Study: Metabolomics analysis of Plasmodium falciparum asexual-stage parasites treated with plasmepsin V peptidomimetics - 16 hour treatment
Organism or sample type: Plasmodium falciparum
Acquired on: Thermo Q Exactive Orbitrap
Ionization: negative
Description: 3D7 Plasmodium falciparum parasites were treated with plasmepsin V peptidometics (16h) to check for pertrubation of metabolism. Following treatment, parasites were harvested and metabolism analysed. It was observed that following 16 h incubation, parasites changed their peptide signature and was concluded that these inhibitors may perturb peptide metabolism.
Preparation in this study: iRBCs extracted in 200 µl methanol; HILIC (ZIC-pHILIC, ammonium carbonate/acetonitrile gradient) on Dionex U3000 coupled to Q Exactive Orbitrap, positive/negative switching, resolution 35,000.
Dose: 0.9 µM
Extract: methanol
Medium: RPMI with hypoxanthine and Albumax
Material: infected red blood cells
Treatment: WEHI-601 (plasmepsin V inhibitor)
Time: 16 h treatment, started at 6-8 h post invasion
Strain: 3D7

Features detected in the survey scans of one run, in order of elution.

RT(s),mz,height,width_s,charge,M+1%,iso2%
836,170.997,7.0e4,9,-,-,-
836,464.589,6.4e4,5,-,-,-
836,221.067,5.7e4,10,-,-,-
836,411.165,4.9e4,10,-,-,-
837,334.694,2.1e5,14,-,-,-
837,132.946,9.3e4,8,-,-,-
837,96.965,9.2e4,4,-,-,-
837,390.656,9.0e4,12,-,-,-
837,406.629,8.9e4,10,-,-,-
837,130.957,5.5e4,9,-,-,-
837,357.088,5.4e4,21,-,-,-
837,176.826,4.6e4,15,-,-,-
837,627.783,4.5e4,8,-,-,-
838,112.896,1.9e5,18,-,-,-
838,330.699,1.2e5,14,-,-,-
838,336.692,1.1e5,11,-,-,-
838,408.627,1.0e5,10,-,-,-
838,237.125,8.7e4,17,-,-,-
838,625.787,6.8e4,8,-,-,-
838,171.066,5.6e4,9,-,-,-
838,330.156,5.1e4,9,-,-,-
839,350.984,6.7e4,10,-,-,-
839,213.008,6.2e4,10,-,-,-
839,173.046,5.9e4,8,-,-,-
839,187.061,4.4e4,5,-,-,-
840,347.075,1.8e5,12,-,-,-
840,149.046,1.6e5,20,-,-,-
840,565.831,1.1e5,14,-,-,-
840,650.140,1.0e5,14,-,-,-
840,249.109,9.3e4,8,-,-,-
840,275.023,7.0e4,7,-,-,-
841,164.035,2.8e5,63,-,-,-
841,410.124,1.3e5,10,-,-,-
841,453.941,1.2e5,13,-,-,-
841,551.853,1.0e5,9,-,-,-
841,145.051,1.0e5,7,-,-,-
841,92.933,9.5e4,10,-,-,-
841,549.855,7.5e4,8,-,-,-
841,96.980,7.0e4,14,-,-,-
842,90.936,2.5e5,27,-,-,-
842,475.924,1.4e5,11,-,-,-
842,477.921,1.2e5,12,-,-,-
842,96.976,1.0e5,24,-,-,-
842,569.825,7.8e4,10,-,-,-
842,331.150,7.6e4,16,-,-,-
842,383.010,5.4e4,10,-,-,-
842,417.180,5.3e4,7,-,-,-
842,167.837,2.5e5,15,-,-,-
842,493.895,2.4e5,13,-,-,-
842,329.153,1.9e5,16,-,-,-
842,171.832,1.9e5,14,-,-,-
842,495.892,9.5e4,7,-,-,-
842,389.834,8.9e4,6,-,-,-
842,193.035,8.9e4,13,-,-,-
842,195.032,8.5e4,14,-,-,-
842,641.761,7.3e4,7,-,-,-
842,233.103,7.0e4,8,-,-,-
842,203.985,6.4e4,17,-,-,-
842,354.053,6.4e4,7,-,-,-
842,195.075,4.9e4,6,-,-,-
843,419.962,2.5e5,16,1,14,12
843,174.829,2.3e5,13,-,-,-
843,567.828,1.4e5,14,-,-,-
843,218.067,1.3e5,8,-,-,-
843,349.072,7.0e4,11,-,-,-
843,129.056,6.8e4,7,-,-,-
843,725.051,6.5e4,9,-,-,-
843,100.971,6.4e4,6,-,-,-
843,624.965,6.2e4,13,-,-,-
843,129.019,5.8e4,16,-,-,-
843,219.036,4.9e4,8,-,-,-
844,491.897,2.3e5,17,-,-,-
844,401.991,2.2e5,16,-,-,-
844,254.078,1.5e5,11,-,-,-
844,455.939,1.3e5,12,-,-,-
844,403.989,1.2e5,10,-,-,-
844,175.061,1.1e5,24,-,-,-
844,313.904,8.4e4,7,-,-,-
845,136.923,1.7e5,21,-,-,-
845,435.136,7.8e4,5,-,-,-
845,112.986,6.6e4,24,-,-,-
845,191.056,6.4e4,15,-,-,-
845,195.081,4.9e4,6,-,-,-
846,551.031,9.4e4,12,-,-,-
846,315.902,9.3e4,8,-,-,-
846,487.233,8.3e4,45,-,-,-
846,635.144,8.0e4,11,-,-,-
847,218.034,2.3e5,19,-,-,-
847,342.053,2.0e5,12,-,-,-
847,168.036,1.7e5,16,-,-,-
848,549.034,1.7e5,14,-,-,-
848,210.089,8.3e4,10,-,-,-
848,371.219,7.3e4,27,-,-,-
848,622.969,6.9e4,11,-,-,-
848,297.108,6.8e4,12,-,-,-
849,689.073,1.9e5,13,-,-,-
849,511.078,1.5e5,9,-,-,-
849,288.066,1.5e5,15,-,-,-
849,727.038,8.1e4,9,-,-,-
849,279.925,7.8e4,7,-,-,-
849,219.979,7.4e4,15,-,-,-
849,129.541,7.1e4,7,-,-,-
850,381.012,1.1e5,11,-,-,-
850,190.039,1.0e5,8,-,-,-
850,153.533,8.7e4,4,-,-,-
850,364.035,8.6e4,8,-,-,-
850,277.928,7.9e4,14,-,-,-
850,135.541,7.8e4,7,-,-,-
850,188.021,7.6e4,12,-,-,-
850,418.968,6.7e4,5,-,-,-
850,820.145,6.7e4,6,-,-,-
850,597.388,6.5e4,5,-,-,-
850,329.062,6.4e4,8,-,-,-
850,894.076,5.9e4,5,-,-,-
851,306.106,2.4e5,15,-,-,-
851,143.046,1.3e5,13,-,-,-
851,177.034,7.6e4,8,-,-,-
851,782.188,7.1e4,8,-,-,-
851,87.056,6.4e4,7,-,-,-
852,306.020,1.6e5,17,-,-,-
852,205.992,1.6e5,12,-,-,-
852,131.059,6.8e4,10,-,-,-
852,179.046,5.5e4,11,-,-,-
852,642.149,5.0e4,11,-,-,-
853,606.172,7.0e4,7,-,-,-
854,241.950,1.1e5,10,-,-,-
854,112.052,4.9e4,11,-,-,-
854,367.991,4.4e4,14,-,-,-
855,475.102,1.3e5,11,-,-,-
855,152.044,9.3e4,10,-,-,-
855,171.139,6.5e4,12,-,-,-
855,243.948,6.3e4,7,-,-,-
855,172.882,6.1e4,7,-,-,-
855,228.848,6.0e4,9,-,-,-
855,168.043,5.6e4,12,-,-,-
855,186.020,5.0e4,9,-,-,-
855,373.020,4.8e4,6,-,-,-
855,381.989,2.3e5,12,-,-,-
855,186.029,7.7e4,13,-,-,-
855,489.143,5.8e4,8,-,-,-
855,284.268,5.6e4,7,-,-,-
855,586.991,5.3e4,7,-,-,-
855,383.986,5.1e4,7,-,-,-
855,227.994,4.8e4,14,-,-,-
856,250.093,1.7e5,14,-,-,-
856,513.057,1.5e5,7,1,21,23
856,100.986,1.2e5,71,-,-,-
856,394.147,1.2e5,7,-,-,-
856,310.126,1.1e5,10,-,-,-
856,487.380,6.2e4,9,-,-,-
856,115.077,4.8e4,60,-,-,-
857,299.088,2.5e5,9,-,-,-
857,313.129,1.1e5,9,-,-,-
857,443.989,6.5e4,11,-,-,-
857,481.946,6.2e4,10,-,-,-
857,241.012,5.1e4,10,-,-,-
858,223.985,2.0e5,10,-,-,-
858,305.930,1.2e5,9,-,-,-
858,323.088,8.2e4,8,-,-,-
858,287.077,7.8e4,9,-,-,-
858,337.043,6.6e4,8,-,-,-
858,225.062,5.1e4,12,-,-,-
858,208.011,4.8e4,10,-,-,-
858,289.956,4.8e4,8,-,-,-
859,267.975,2.0e5,10,-,-,-
859,367.931,9.4e4,9,-,-,-
859,329.975,7.0e4,9,-,-,-
859,467.887,6.7e4,11,-,-,-
859,358.136,6.6e4,9,-,-,-
859,152.012,5.6e4,10,-,-,-
859,154.075,4.4e4,7,-,-,-
860,123.902,1.9e5,146,-,-,-
860,125.900,1.3e5,92,-,-,-
860,218.007,1.0e5,12,-,-,-
860,237.125,7.2e4,19,-,-,-
860,174.017,6.3e4,9,-,-,-
860,405.887,5.9e4,8,-,-,-
860,155.059,5.8e4,17,-,-,-
860,127.898,5.1e4,4,-,-,-
861,315.071,8.1e4,11,-,-,-
861,181.072,6.8e4,19,-,-,-
861,362.103,6.7e4,13,-,-,-
861,353.027,6.6e4,11,-,-,-
862,282.015,9.8e4,10,-,-,-
862,196.926,9.0e4,13,-,-,-
862,188.057,9.0e4,13,-,-,-
862,254.018,6.7e4,15,-,-,-
862,247.985,6.7e4,11,-,-,-
862,381.970,6.3e4,9,-,-,-
862,329.931,6.1e4,11,-,-,-
862,169.098,5.5e4,34,-,-,-
862,122.985,5.0e4,11,-,-,-
862,505.842,4.6e4,7,-,-,-
863,142.917,7.3e4,17,-,-,-
863,320.844,6.7e4,12,-,-,-
864,140.919,7.2e4,18,-,-,-
865,570.388,9.9e4,11,-,-,-
865,276.854,7.6e4,14,-,-,-
865,146.026,7.3e4,11,-,-,-
865,420.800,4.6e4,10,-,-,-
866,358.800,7.2e4,11,-,-,-
867,110.985,1.7e5,12,-,-,-
868,304.115,1.8e5,15,1,10,-
868,757.426,7.8e4,14,1,40,101
868,606.399,6.0e4,10,-,-,-
869,246.062,1.1e5,14,-,-,-
869,221.082,7.9e4,400,-,-,-
870,261.073,1.4e5,13,-,-,-
870,523.824,5.9e4,16,-,-,-
870,116.951,5.2e4,22,-,-,-
870,239.140,4.8e4,8,-,-,-
870,721.741,4.7e4,20,-,-,-
870,118.964,4.4e4,10,-,-,-
871,659.739,6.3e4,22,-,-,-
871,515.793,6.1e4,18,-,-,-
871,661.737,5.4e4,4,-,-,-
871,646.836,4.6e4,13,-,-,-
872,146.062,1.5e5,10,-,-,-
872,423.868,1.1e5,18,-,-,-
872,621.784,7.3e4,17,-,-,-
872,468.130,6.8e4,19,-,-,-
872,285.049,5.5e4,8,-,-,-
873,146.026,2.5e5,4,-,-,-
873,521.826,1.4e5,18,-,-,-
873,559.782,1.3e5,19,-,-,-
873,516.063,1.1e5,10,-,-,-
873,508.921,6.8e4,14,-,-,-
873,322.917,6.7e4,15,-,-,-
873,339.072,5.0e4,15,-,-,-
874,377.880,1.8e5,17,-,-,-
874,228.081,1.6e5,16,-,-,-
874,146.069,1.3e5,11,-,-,-
874,371.008,1.1e5,12,-,-,-
874,744.792,7.4e4,11,-,-,-
874,729.890,7.4e4,7,-,-,-
874,390.993,6.7e4,12,-,-,-
874,597.739,5.6e4,14,-,-,-
874,606.879,5.6e4,12,-,-,-
874,561.781,5.5e4,12,-,-,-
874,814.945,5.3e4,10,-,-,-
874,844.750,4.8e4,7,-,-,-
874,631.931,4.8e4,10,-,-,-
875,168.028,2.2e5,16,-,-,-
875,544.878,2.1e5,11,1,11,36
875,125.018,1.5e5,16,-,-,-
875,305.941,1.2e5,16,-,-,-
875,824.554,1.0e5,10,1,46,-
875,644.836,9.4e4,14,1,40,-
875,202.004,9.1e4,13,-,-,-
875,383.914,6.5e4,17,-,-,-
875,767.846,6.2e4,10,-,-,-
875,759.697,6.0e4,12,-,-,-
875,122.000,4.5e4,6,-,-,-
875,459.826,2.3e5,20,1,7,38
875,506.922,2.1e5,12,1,19,-
875,554.020,1.7e5,10,1,21,32
875,591.976,1.7e5,10,-,-,-
875,629.933,1.1e5,12,-,-,-
875,223.994,1.1e5,15,-,-,-
875,462.933,8.5e4,13,-,-,-
875,386.130,7.4e4,9,-,-,-
875,776.987,5.5e4,8,-,-,-
875,593.975,5.0e4,10,-,-,-
875,464.931,5.0e4,6,-,-,-
875,353.037,4.9e4,10,-,-,-
875,379.878,4.9e4,13,-,-,-
875,731.889,4.4e4,6,-,-,-
876,321.131,2.4e5,12,1,10,-
876,323.912,2.1e5,19,-,-,-
876,147.043,1.9e5,13,-,-,-
876,326.110,1.2e5,11,-,-,-
876,682.794,8.1e4,16,-,-,-
876,739.030,4.9e4,7,-,-,-
877,166.023,1.6e5,41,-,-,-
877,114.936,7.0e4,62,-,-,-
877,590.992,6.1e4,9,-,-,-
878,211.001,2.1e5,14,-,-,-
878,146.022,1.4e5,10,-,-,-
878,364.065,1.0e5,13,-,-,-
878,256.236,6.7e4,53,-,-,-
878,129.019,5.9e4,21,-,-,-
878,443.853,5.8e4,10,-,-,-
878,553.035,4.8e4,8,-,-,-
878,193.124,4.4e4,14,-,-,-
879,679.505,9.3e4,137,-,-,-
879,157.051,5.2e4,6,-,-,-
879,167.058,5.1e4,5,-,-,-
880,161.046,1.6e5,51,-,-,-
880,300.049,9.4e4,14,-,-,-
880,131.035,6.1e4,18,-,-,-
880,707.849,4.3e4,6,-,-,-
881,385.147,1.3e5,13,-,-,-
881,145.083,1.1e5,4,-,-,-
881,143.035,8.7e4,21,-,-,-
881,821.702,4.3e4,7,-,-,-
882,405.982,1.8e5,9,-,-,-
882,193.035,1.1e5,25,-,-,-
882,505.938,1.0e5,8,-,-,-
882,543.895,5.3e4,10,-,-,-
882,158.970,4.5e4,12,-,-,-
883,368.027,2.3e5,11,-,-,-
883,605.896,4.4e4,9,-,-,-
884,89.024,1.6e5,42,-,-,-
884,291.131,5.6e4,10,-,-,-
885,453.335,1.8e5,183,-,-,-
885,119.035,8.5e4,37,-,-,-
885,101.024,8.1e4,33,-,-,-
885,330.090,4.4e4,12,-,-,-
886,113.024,1.1e5,34,-,-,-
886,145.046,7.2e4,16,-,-,-
886,201.019,4.5e4,9,-,-,-
887,404.999,1.4e5,11,-,-,-
887,167.044,1.0e5,15,-,-,-
887,304.956,6.0e4,13,-,-,-
887,514.809,4.4e4,11,-,-,-
888,382.931,2.0e5,14,-,-,-
888,620.800,9.9e4,14,-,-,-
888,504.954,7.2e4,10,-,-,-
888,227.008,7.1e4,14,-,-,-
888,658.755,5.9e4,12,-,-,-
888,604.912,5.5e4,8,-,-,-
888,223.010,5.2e4,10,-,-,-
888,467.000,5.0e4,6,-,-,-
888,566.956,4.9e4,10,-,-,-
888,160.963,4.7e4,6,-,-,-
889,367.043,2.0e5,10,-,-,-
889,520.842,1.8e5,13,-,-,-
889,823.568,1.2e5,17,-,-,-
889,558.798,8.5e4,12,-,-,-
889,109.041,7.5e4,15,-,-,-
889,193.065,7.3e4,13,-,-,-
889,444.931,4.9e4,10,-,-,-
890,145.050,1.6e5,16,-,-,-
890,145.083,1.4e5,6,-,-,-
890,376.896,1.3e5,14,-,-,-
890,145.077,1.1e5,7,-,-,-
890,482.887,1.0e5,13,-,-,-
890,522.840,7.6e4,10,-,-,-
890,116.951,7.5e4,15,-,-,-
890,582.843,7.1e4,13,-,-,-
890,384.929,5.4e4,10,-,-,-
891,458.842,1.7e5,13,-,-,-
891,240.982,1.1e5,14,-,-,-
891,720.757,7.0e4,14,-,-,-
891,125.036,6.9e4,16,-,-,-
891,460.840,5.4e4,11,-,-,-
891,560.795,4.6e4,12,-,-,-
892,391.967,8.3e4,10,-,-,-
892,622.798,6.3e4,10,-,-,-
892,491.923,6.2e4,6,-,-,-
892,596.754,5.5e4,16,-,-,-
892,758.714,4.8e4,10,-,-,-
893,316.056,1.1e5,10,-,-,-
893,354.012,9.6e4,10,-,-,-
894,116.975,9.8e4,20,-,-,-
894,160.962,5.6e4,8,-,-,-
895,487.100,6.8e4,12,-,-,-
895,430.061,4.9e4,11,-,-,-
896,88.040,1.7e5,13,-,-,-
896,231.987,1.4e5,13,-,-,-
896,227.951,8.9e4,12,-,-,-
896,545.766,7.7e4,12,-,-,-
896,182.932,7.7e4,89,-,-,-
896,409.853,5.6e4,11,-,-,-
896,305.028,5.2e4,11,-,-,-
897,267.072,2.5e5,17,1,7,-
897,208.962,1.7e5,15,-,-,-
897,115.004,1.3e5,17,-,-,-
897,303.024,5.5e4,11,-,-,-
897,645.724,4.9e4,11,-,-,-
898,269.943,2.1e5,14,-,-,-
898,407.855,1.7e5,12,-,-,-
898,132.020,6.1e4,12,-,-,-
898,547.765,5.0e4,13,-,-,-
899,445.810,1.4e5,13,-,-,-
899,363.865,8.7e4,13,-,-,-
899,507.810,8.1e4,12,-,-,-
899,132.041,6.7e4,11,-,-,-
899,132.014,4.9e4,11,-,-,-
900,607.767,6.9e4,8,-,-,-
900,467.014,5.9e4,12,-,-,-
900,447.809,5.3e4,11,-,-,-
900,583.723,5.2e4,9,-,-,-
901,97.984,5.8e4,14,-,-,-
901,745.681,5.3e4,11,-,-,-
902,371.989,7.5e4,12,-,-,-
903,290.044,7.9e4,14,-,-,-
903,160.974,6.8e4,17,-,-,-
903,227.202,5.4e4,21,-,-,-
904,334.034,2.1e5,14,1,17,-
904,116.943,8.3e4,17,-,-,-
904,160.923,6.4e4,9,-,-,-
905,255.072,1.9e5,15,-,-,-
905,243.099,1.1e5,15,-,-,-
906,744.696,4.5e4,12,-,-,-
907,406.871,1.6e5,15,-,-,-
907,254.862,7.8e4,14,-,-,-
907,408.869,7.0e4,13,-,-,-
907,301.056,6.7e4,11,-,-,-
907,468.871,5.7e4,12,-,-,-
